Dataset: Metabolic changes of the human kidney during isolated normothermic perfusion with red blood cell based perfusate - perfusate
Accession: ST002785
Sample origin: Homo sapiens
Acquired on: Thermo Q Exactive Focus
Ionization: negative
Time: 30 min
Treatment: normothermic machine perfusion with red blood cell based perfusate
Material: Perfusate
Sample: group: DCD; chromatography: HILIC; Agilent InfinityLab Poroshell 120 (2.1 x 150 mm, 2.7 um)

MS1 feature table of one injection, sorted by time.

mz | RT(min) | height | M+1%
356.982 | 3.29 | 7.3e4 | -
96.987 | 3.30 | 3.5e4 | -
327.485 | 3.30 | 6.4e4 | -
180.946 | 3.30 | 3.4e4 | -
693.999 | 3.30 | 3.3e4 | -
234.931 | 3.31 | 5.3e4 | -
499.656 | 3.32 | 3.9e4 | -
839.997 | 3.32 | 3.5e4 | -
311.912 | 3.32 | 4.1e4 | -
407.989 | 3.33 | 4.4e4 | -
195.052 | 3.33 | 4.1e4 | -
329.482 | 3.33 | 1.2e5 | -
330.481 | 3.33 | 9.7e4 | -
460.992 | 3.33 | 8.8e4 | -
281.054 | 3.34 | 1.1e5 | -
331.918 | 3.34 | 1.1e5 | -
174.002 | 3.34 | 3.5e4 | -
301.982 | 3.35 | 1.2e5 | -
250.976 | 3.35 | 9.5e4 | -
303.979 | 3.35 | 9.2e4 | -
246.982 | 3.35 | 8.8e4 | -
224.007 | 3.35 | 7.6e4 | -
137.035 | 3.35 | 6.9e4 | -
354.985 | 3.35 | 6.7e4 | -
409.986 | 3.35 | 5.5e4 | -
515.992 | 3.35 | 4.2e4 | -
313.908 | 3.35 | 3.8e4 | -
252.973 | 3.35 | 3.6e4 | -
497.659 | 3.35 | 3.3e4 | -
333.915 | 3.35 | 3.1e4 | -
108.920 | 3.35 | 3.0e5 | -
127.943 | 3.35 | 1.7e5 | -
248.979 | 3.35 | 1.4e5 | -
110.917 | 3.35 | 1.0e5 | -
253.941 | 3.35 | 8.7e4 | -
134.989 | 3.35 | 6.0e4 | -
188.035 | 3.35 | 6.0e4 | -
314.905 | 3.35 | 5.8e4 | -
176.952 | 3.35 | 4.5e4 | -
434.893 | 3.36 | 4.2e4 | -
178.949 | 3.36 | 6.2e4 | -
222.010 | 3.36 | 5.9e4 | -
199.954 | 3.36 | 5.1e4 | -
278.938 | 3.36 | 4.6e4 | -
283.051 | 3.36 | 3.9e4 | -
945.001 | 3.37 | 3.5e4 | -
74.940 | 3.38 | 2.5e5 | -
185.022 | 3.38 | 2.0e5 | -
200.931 | 3.38 | 1.0e5 | -
358.979 | 3.38 | 3.3e4 | -
839.332 | 3.38 | 3.1e4 | -
498.324 | 3.38 | 6.0e4 | -
836.004 | 3.38 | 5.0e4 | 70
291.209 | 3.39 | 4.4e4 | -
251.945 | 3.39 | 1.3e5 | -
355.984 | 3.39 | 6.4e4 | -
135.074 | 3.39 | 5.8e4 | -
134.990 | 3.39 | 5.5e4 | -
258.921 | 3.40 | 6.3e4 | -
466.983 | 3.41 | 4.5e4 | -
836.669 | 3.41 | 3.9e4 | -
199.970 | 3.42 | 1.6e5 | -
91.967 | 3.42 | 1.3e5 | -
305.976 | 3.42 | 4.2e4 | -
99.925 | 3.42 | 3.9e4 | -
695.330 | 3.42 | 3.6e4 | -
463.987 | 3.42 | 3.6e4 | -
838.997 | 3.42 | 3.3e4 | -
106.923 | 3.42 | 2.8e5 | -
197.958 | 3.42 | 1.1e5 | -
464.986 | 3.43 | 9.7e4 | -
356.915 | 3.43 | 4.6e4 | -
461.990 | 3.43 | 3.7e4 | -
231.160 | 3.43 | 3.5e4 | -
302.066 | 3.43 | 3.4e4 | -
276.931 | 3.44 | 9.3e4 | -
331.479 | 3.44 | 5.9e4 | -
517.989 | 3.44 | 3.9e4 | -
838.665 | 3.44 | 3.4e4 | -
312.908 | 3.44 | 1.4e5 | -
462.989 | 3.44 | 1.3e5 | -
118.001 | 3.44 | 1.2e5 | -
328.484 | 3.44 | 9.6e4 | -
357.981 | 3.44 | 4.4e4 | -
311.222 | 3.44 | 3.6e4 | -
837.335 | 3.45 | 3.9e4 | -
156.944 | 3.46 | 5.2e4 | -
693.334 | 3.47 | 3.6e4 | -
200.951 | 3.47 | 3.6e4 | -
254.938 | 3.47 | 2.0e5 | -
187.019 | 3.47 | 7.7e4 | -
116.004 | 3.48 | 2.0e5 | -
838.002 | 3.48 | 5.7e4 | -
325.055 | 3.48 | 4.8e4 | -
282.934 | 3.50 | 3.0e4 | -
221.970 | 3.50 | 5.8e4 | -
167.834 | 3.54 | 8.5e4 | -
202.928 | 3.54 | 5.2e4 | -
163.840 | 3.54 | 2.6e5 | -
165.837 | 3.55 | 2.8e5 | -
